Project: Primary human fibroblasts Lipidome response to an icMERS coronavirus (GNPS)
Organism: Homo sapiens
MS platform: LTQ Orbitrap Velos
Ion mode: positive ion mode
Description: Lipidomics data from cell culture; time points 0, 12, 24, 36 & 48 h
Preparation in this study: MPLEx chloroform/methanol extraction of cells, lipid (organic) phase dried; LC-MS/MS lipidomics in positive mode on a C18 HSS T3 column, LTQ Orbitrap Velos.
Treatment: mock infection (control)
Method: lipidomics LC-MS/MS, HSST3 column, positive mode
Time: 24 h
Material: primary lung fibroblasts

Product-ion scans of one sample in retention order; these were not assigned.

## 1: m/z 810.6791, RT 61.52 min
146.9817 13.3
184.0732 100.0
605.5486 4.0
626.5828 3.0
627.5897 22.4
751.5855 8.7

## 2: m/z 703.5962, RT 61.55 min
184.0752 78.0
339.3299 9.7
364.3266 39.0
365.3341 30.0
390.3666 3.6
391.3907 5.2
392.4806 4.4
504.5445 3.5
586.7253 3.8
591.5894 3.4
627.8131 3.2
642.7488 4.0
643.8378 5.6
645.7012 12.1
646.6976 3.4
647.6443 32.5
660.6078 4.3
666.8585 3.0
667.7935 9.2
671.7601 11.4
673.8822 3.9
684.7618 26.5
685.7843 100.0
686.7153 24.4

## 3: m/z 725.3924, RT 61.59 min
333.4076 28.5
340.0664 21.6
350.7524 5.7
351.4279 100.0
364.3611 4.2
594.8464 3.1
669.6194 4.0
707.0602 9.7
708.3617 60.9

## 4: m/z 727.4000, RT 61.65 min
333.3799 27.2
334.3558 15.8
340.1136 16.8
341.1091 9.7
341.9943 15.6
351.3708 100.0
596.8998 7.2
669.7985 3.9
670.6923 8.7
671.7006 3.8
708.7325 20.0
709.8380 60.1
710.5651 85.9

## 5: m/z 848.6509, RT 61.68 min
184.0083 71.5
552.3938 3.6
663.7904 9.7
707.6875 100.0
788.9067 3.6
789.7268 6.3
830.8156 8.7

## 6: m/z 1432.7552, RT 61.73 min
282.0447 23.4
526.4392 23.6
542.4519 27.5
565.9932 22.9
611.2571 39.3
643.8513 27.4
821.8027 70.8
825.8293 50.9
830.9285 24.6
868.4149 25.4
869.0592 22.5
883.4474 24.4
943.8899 44.0
1072.7911 30.2
1074.7203 29.7
1122.7468 23.2
1139.2151 22.5
1276.7242 41.1
1300.3263 100.0
1346.3824 25.7
1350.1451 27.6
1363.1061 35.0
1366.5189 35.2
1398.4069 43.8
1401.4768 53.5
1414.3018 83.4
1415.5186 77.1
1424.5164 25.8

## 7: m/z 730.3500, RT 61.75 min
339.3705 20.9
392.3754 100.0
711.8582 6.6
712.7330 18.5

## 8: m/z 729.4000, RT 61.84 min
309.3060 6.8
334.4161 19.1
341.2977 4.8
342.0757 14.1
343.0222 6.8
350.7689 8.0
352.4008 56.3
353.3964 80.3
354.3690 17.5
355.4383 7.4
390.2945 10.8
391.3538 4.5
455.4975 3.8
551.6517 5.7
587.8722 4.1
597.6809 5.0
668.8969 6.5
669.6395 16.1
670.6283 6.8
671.7974 11.0
672.7687 6.5
686.8043 3.9
696.8339 5.5
697.7821 4.0
710.0414 7.3
710.8673 62.9
711.8157 100.0
712.5900 91.0

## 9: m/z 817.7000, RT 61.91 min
184.0353 100.0
185.0070 24.2
186.0226 9.1
798.9437 3.4
799.8478 19.4

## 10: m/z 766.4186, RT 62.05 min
164.0079 3.8
184.0730 40.0
185.0778 3.5
236.2370 7.8
252.2680 12.3
264.2682 100.0
282.2781 8.4
588.6021 3.0
625.5093 3.5

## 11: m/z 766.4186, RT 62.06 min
184.0967 7.6
378.4327 3.3
406.4695 5.4
574.8481 5.3
586.7733 100.0
588.8319 18.4
604.7102 37.5
625.6434 77.6
642.6842 4.6
654.7084 3.1
668.6965 4.0
706.8428 5.1
707.7798 10.2
709.7792 4.1
710.6986 10.6
723.7324 9.9
748.0261 7.4
748.9176 27.1
749.7593 13.6

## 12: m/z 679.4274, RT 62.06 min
95.8694 6.3
119.1315 5.2
122.1382 5.2
160.1828 5.4
177.0937 5.1
184.0725 17.4
259.1329 6.8
455.1793 10.3
466.1501 6.5
479.3466 6.4
511.2424 100.0
549.3113 17.5
552.5343 6.8
567.3546 10.9
605.3721 11.1
676.5505 6.8

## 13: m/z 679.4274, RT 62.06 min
567.4337 28.0
623.4185 100.0
624.0501 4.6
660.8967 3.9
661.8078 5.2

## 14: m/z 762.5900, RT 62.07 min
184.0931 100.0
185.0669 9.3
577.6552 16.0
744.8452 6.6

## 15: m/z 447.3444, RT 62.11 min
85.0903 8.6
99.0946 10.4
141.0793 58.9
149.0409 3.3
289.1095 100.0
307.1740 25.8
429.4371 5.6
431.2368 5.1

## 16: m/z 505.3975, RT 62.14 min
109.0539 4.5
123.1072 6.0
125.1385 3.8
137.1264 3.2
139.1187 3.4
151.1104 11.4
165.2010 4.9
179.1888 4.2
193.2015 3.1
207.2451 3.4
223.2047 3.3
253.2683 3.8
281.3182 4.2
283.2819 6.2
295.2961 5.2
351.4154 5.5
403.4862 3.7
407.4728 5.3
435.5312 5.6
445.5412 6.4
469.5114 7.2
473.5698 3.5
486.6823 5.5
487.5595 100.0
488.5023 19.2

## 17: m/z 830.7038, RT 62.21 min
184.0430 9.7
645.7614 6.2
668.7565 100.0
689.8309 5.0
770.8401 6.3
771.7629 11.4
787.6769 14.0
812.0920 3.3
812.9353 27.2

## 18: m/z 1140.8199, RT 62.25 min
282.9338 11.5
497.4458 16.6
514.4960 42.7
516.5239 15.9
530.4103 19.2
531.7748 23.2
536.5300 21.9
613.1378 10.9
648.8568 18.8
676.7749 11.0
773.6215 11.8
787.7596 10.2
818.9316 10.8
837.0302 11.0
839.8447 13.4
876.7911 10.5
892.7698 14.3
939.3030 17.2
983.0532 19.8
1012.8646 22.2
1030.3049 12.1
1067.1895 12.1
1081.1285 28.4
1082.9636 20.1
1084.9442 17.9
1097.4910 27.9
1109.0751 39.5
1123.1482 100.0

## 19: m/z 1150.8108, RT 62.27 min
268.1743 28.8
309.3378 31.6
430.7601 20.2
461.3842 21.3
482.0231 18.8
500.4969 37.6
515.2957 42.4
522.4305 20.6
544.4606 34.2
568.7990 24.5
573.5436 42.5
574.3889 22.1
629.6614 19.7
721.0263 19.5
744.5201 43.0
764.7334 20.3
866.7334 21.6
911.0198 18.4
979.1057 29.5
1053.1927 18.6
1058.9435 27.2
1091.5939 34.7
1093.5886 51.6
1096.8503 22.6
1119.2997 37.2
1122.1510 31.2
1133.1418 100.0
1133.9906 35.9

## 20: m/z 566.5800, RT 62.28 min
267.3251 38.1
280.3285 3.5
282.3186 8.5
299.3454 3.7
309.3705 11.9
310.3881 7.5
537.8204 3.3
547.7476 5.3
548.7331 100.0
549.6595 11.3

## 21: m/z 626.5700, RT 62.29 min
95.0854 4.5
149.0584 5.5
216.1371 5.1
264.2682 68.5
278.2842 15.7
283.2639 4.6
352.3930 8.0
495.5311 6.6
570.4110 4.9
580.6064 5.5
607.6577 30.0
608.6487 7.9
626.5739 100.0

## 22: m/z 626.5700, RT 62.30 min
221.1111 6.4
264.2935 16.5
295.2007 7.4
296.2411 3.5
297.2245 7.3
339.3213 6.4
340.3322 3.7
341.3543 3.7
369.3472 5.9
370.3432 4.4
371.2393 8.7
494.6607 4.9
566.6896 5.3
568.6859 5.0
570.5940 7.8
590.7283 6.3
591.7311 11.1
592.8855 3.2
607.8380 40.1
608.7531 100.0
609.4601 38.9
611.7709 4.4

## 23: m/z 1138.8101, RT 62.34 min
267.7073 18.3
389.4406 16.6
393.0961 26.5
488.9864 14.8
512.3254 22.3
528.5236 20.8
534.3330 14.6
564.6331 16.6
609.6376 17.1
635.0156 11.9
788.8199 16.5
810.7904 15.5
820.5779 15.6
853.7979 13.9
902.7605 15.6
966.9943 11.5
982.9485 14.8
984.9771 22.8
1033.9905 12.9
1072.0692 16.1
1078.6196 36.5
1081.2100 21.7
1093.2848 12.7
1095.2583 43.5
1103.0425 28.3
1106.9546 19.5
1121.0925 100.0
1122.3270 24.0

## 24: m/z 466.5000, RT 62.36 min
127.1375 9.8
141.1330 11.0
225.1766 12.9
298.3548 45.3
299.3203 3.6
309.2253 7.9
351.3015 3.0
378.4562 3.4
392.4710 6.0
406.4767 5.4
409.3701 13.8
422.6856 8.5
434.5205 27.5
448.3773 100.0
449.3448 17.1

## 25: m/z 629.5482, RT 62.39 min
262.2447 19.6
263.2155 13.2
264.2495 14.5
265.2560 7.5
267.3325 4.0
271.2240 11.8
289.2858 13.0
327.2512 5.4
341.3391 25.1
345.3062 46.5
356.3910 6.1
361.2845 7.2
383.3892 3.9
384.3754 6.3
411.3775 4.0
412.4263 6.3
468.5169 5.7
496.5372 8.7
537.6589 5.4
555.5916 10.8
573.6108 12.4
599.7006 11.5
610.7183 23.1
611.7051 100.0
612.6503 4.6

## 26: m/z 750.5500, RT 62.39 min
184.0557 100.0
185.0518 27.4
186.0671 10.2
361.4078 6.7
364.2920 28.7
371.1609 4.0
390.3716 24.7
392.2881 10.9
518.6807 13.1
565.7051 3.6
609.5667 10.8
626.6672 51.3
694.6565 5.2
731.8992 6.1
732.7743 31.5
733.7694 6.4

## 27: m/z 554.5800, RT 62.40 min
165.1342 3.2
173.0986 13.9
201.1047 59.7
219.1094 4.0
255.2536 30.0
283.3279 3.8
309.2920 14.1
478.9084 3.3
479.7170 9.2
496.5018 3.1
499.4353 9.7
501.6959 8.8
518.6040 6.6
535.7407 10.7
536.7007 36.0
537.5989 100.0
538.3228 3.3

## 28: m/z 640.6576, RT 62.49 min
296.3553 13.2
299.3516 3.5
482.5859 9.5
524.6690 7.9
538.6824 7.4
552.7109 4.7
604.7524 5.2
622.7471 100.0
623.5247 4.4

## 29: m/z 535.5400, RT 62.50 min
283.3147 3.4
325.3997 5.0
423.4836 3.2
451.5491 5.9
475.5484 7.7
477.5616 9.4
479.7527 4.5
503.0912 3.5
503.7089 7.1
516.6979 9.6
517.6686 100.0
518.9144 16.8

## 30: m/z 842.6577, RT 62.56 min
184.0282 100.0
184.8591 5.2
657.7092 20.5
782.9625 8.0
783.7371 10.2
784.7926 3.4
799.4896 5.2
823.9943 6.3
824.9205 21.8
826.0344 3.2

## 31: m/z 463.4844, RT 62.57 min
97.1133 12.3
109.1417 51.7
111.0883 30.2
123.1232 53.7
137.0805 37.7
139.1212 18.4
151.1865 100.0
153.2015 17.3
165.1634 50.1
179.1700 31.0
183.1953 13.3
193.1850 65.3
194.2272 18.6
207.1978 23.0
211.2161 16.0
221.2370 21.7
225.2799 22.1
253.2602 28.4
281.2664 30.6
291.3517 13.6
295.3427 47.8
309.3444 45.3
351.4239 55.8
393.4314 62.7
405.4563 11.9
427.4725 14.0
444.5081 16.8
446.2992 99.8

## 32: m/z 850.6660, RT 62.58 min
184.0281 71.5
184.8488 4.0
246.1533 3.4
667.7306 5.8
709.7303 100.0
763.6304 4.2
790.7710 42.2
791.7516 80.6
792.6205 3.3
832.8898 8.7

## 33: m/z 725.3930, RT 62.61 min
340.0265 22.6
351.3541 100.0
364.4203 7.7
669.6926 8.1
706.7810 10.7
707.8383 23.4
708.4633 47.1

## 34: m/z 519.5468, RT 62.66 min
109.1374 4.9
123.0623 7.7
125.1014 3.2
137.1771 4.8
141.0970 3.2
151.1870 6.5
165.1049 5.5
179.2175 3.4
207.1955 5.2
225.1657 5.4
267.2195 6.1
281.2602 5.0
295.3676 3.1
309.3069 8.9
337.3634 3.8
351.3840 11.3
379.3966 3.9
393.4561 10.0
407.4497 4.1
417.4698 4.3
435.4935 20.8
445.5371 4.9
449.5399 3.6
459.5529 7.6
461.5587 25.0
477.5726 12.2
501.5919 100.0
502.7212 19.0

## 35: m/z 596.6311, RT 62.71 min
272.3409 6.4
296.3714 3.4
300.3558 11.8
310.3771 11.7
311.3636 9.8
312.3574 6.2
328.3875 19.6
550.6951 3.5
560.7308 4.8
577.7582 29.8
578.7519 100.0
579.5944 8.8

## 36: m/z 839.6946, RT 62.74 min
184.0530 32.8
469.7182 3.2
654.6653 17.8
656.6774 9.0
779.8014 10.9
780.7188 100.0
792.7748 5.6
821.2271 3.3
821.9105 14.7

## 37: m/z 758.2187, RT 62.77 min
147.0657 3.1
149.0449 60.0
167.0554 19.3
184.0733 35.1
221.0842 35.0
223.0635 3.6
225.0429 32.1
239.0948 22.8
281.0512 55.8
285.0098 13.9
295.1031 3.0
299.0618 100.0
326.9656 3.7
341.0179 36.2
344.9765 18.0
355.0699 45.5
359.0287 72.5
415.0366 51.4
429.0891 17.1
475.0029 5.3
503.1067 4.4

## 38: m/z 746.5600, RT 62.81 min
184.0565 44.4
605.6835 100.0
606.4055 3.5
727.8839 3.8
728.8528 8.3

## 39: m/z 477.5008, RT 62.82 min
109.0987 7.8
111.1259 5.7
123.1110 10.7
137.1026 6.7
151.0944 9.8
165.1346 16.5
179.1430 5.7
193.1575 5.8
207.2242 6.6
211.2136 4.1
225.2042 3.9
235.2692 3.1
239.2235 4.6
253.2493 8.5
267.3170 8.5
281.2892 8.8
295.3387 9.1
309.3485 11.9
323.3750 8.2
351.4166 12.0
365.4218 12.7
375.4246 7.1
379.4053 10.5
403.3661 5.1
407.4915 8.6
421.5141 12.0
459.5520 100.0
460.4681 33.6

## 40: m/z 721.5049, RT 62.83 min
184.0683 100.0
185.0369 6.9
476.7047 9.4
477.6955 3.2
521.6835 3.1
534.7300 4.5
535.8046 3.6
579.7677 5.4
580.7042 6.2
589.8022 4.3
590.8064 4.2
624.7098 3.2
633.6054 3.4
646.9507 4.9
660.7454 7.7
661.7708 9.7
662.7703 5.8
663.7990 4.9
664.9491 5.1
665.7283 4.9
684.8221 3.2
685.8076 9.0
686.9098 5.1
688.9062 5.5
689.8638 6.9
702.8018 39.5
703.7780 44.2
704.8248 10.8

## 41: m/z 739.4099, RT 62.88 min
340.0406 17.8
347.3970 25.0
365.4219 100.0
608.8124 17.1
681.7819 3.2
683.5424 6.6
720.9025 14.3
722.2590 76.8

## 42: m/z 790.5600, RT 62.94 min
184.0383 96.4
184.9965 12.7
605.6530 100.0
649.7152 6.1
666.8042 3.2
771.8569 4.0
772.8870 6.5

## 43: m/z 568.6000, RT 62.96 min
268.3122 100.0
269.3003 12.6
301.3697 16.7
532.6729 6.0
549.7462 5.5
550.7072 13.8

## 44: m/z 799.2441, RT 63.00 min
184.1272 56.4
446.6807 3.2
504.8580 3.7
600.6887 4.1
613.7546 3.3
615.9340 4.0
618.9406 3.6
659.7427 100.0
701.9983 5.6
740.7113 4.9
741.7695 13.4
742.7980 4.3
755.8705 3.5
759.0028 3.5
772.0214 3.2
772.8385 3.3
781.8778 19.1
782.8735 23.3

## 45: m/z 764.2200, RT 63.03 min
124.9998 3.3
149.0445 4.1
184.0731 100.0
185.0766 15.4
301.0582 4.0
640.5988 7.2

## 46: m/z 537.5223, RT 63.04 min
141.1431 3.4
225.2291 6.4
263.3273 5.2
268.3265 6.7
281.2307 34.6
282.2149 16.9
297.3265 6.2
299.3093 4.6
312.3617 3.8
501.6909 3.3
504.2288 25.7
508.6887 4.3
509.6682 4.7
518.7105 22.3
519.9937 100.0

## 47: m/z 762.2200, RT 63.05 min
149.0444 9.5
184.0730 100.0
185.0764 10.0
221.0837 4.8
281.0509 4.7
282.0510 3.4
283.0480 5.7
299.0612 9.1
300.0616 7.1
301.0583 11.5
302.0584 3.5
343.0154 3.5
355.0695 3.0
357.0672 6.7
359.0296 4.2
360.0279 3.1
361.0252 7.8
417.0337 7.3
418.0345 3.7
419.0309 4.0
431.0865 4.1

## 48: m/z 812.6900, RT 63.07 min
184.1728 28.1
208.1119 5.0
605.7405 5.7
627.6889 50.6
628.5513 3.7
629.7272 4.3
632.8825 21.0
650.6957 6.0
671.8765 6.7
714.7455 6.8
725.7211 7.7
731.9146 3.7
752.9753 13.3
753.8250 53.5
756.0682 3.9
756.7200 8.6
777.8099 5.2
794.9393 100.0
795.8094 3.0

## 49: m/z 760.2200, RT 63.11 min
149.0445 16.0
167.0551 5.0
184.0729 100.0
221.0835 10.4
225.0428 7.2
239.0941 6.4
281.0505 13.8
282.0507 5.6
283.0484 7.0
299.0612 26.2
300.0613 10.7
301.0586 13.7
341.0177 5.7
342.0183 3.1
343.0151 5.2
355.0691 10.9
356.0702 5.1
357.0666 8.7
359.0280 12.8
360.0278 6.4
361.0254 10.0
415.0360 8.4
416.0359 6.1
417.0341 13.7
429.0879 5.5
430.0891 3.2
431.0862 8.8
505.1044 5.5

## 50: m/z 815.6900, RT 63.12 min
184.0718 100.0
185.0757 9.1
186.1024 3.1
630.6833 14.9
674.7600 15.2
797.9489 25.5

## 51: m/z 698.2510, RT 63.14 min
147.0656 3.5
149.0448 70.6
167.0553 22.6
207.0319 6.5
209.0111 3.5
221.0841 86.4
225.0427 100.0
227.0218 4.8
239.0946 58.1
281.0510 29.9
285.0095 5.0
295.1028 11.9
299.0616 51.7
311.2945 7.3
312.2976 5.3
355.0697 6.7
359.0284 3.7
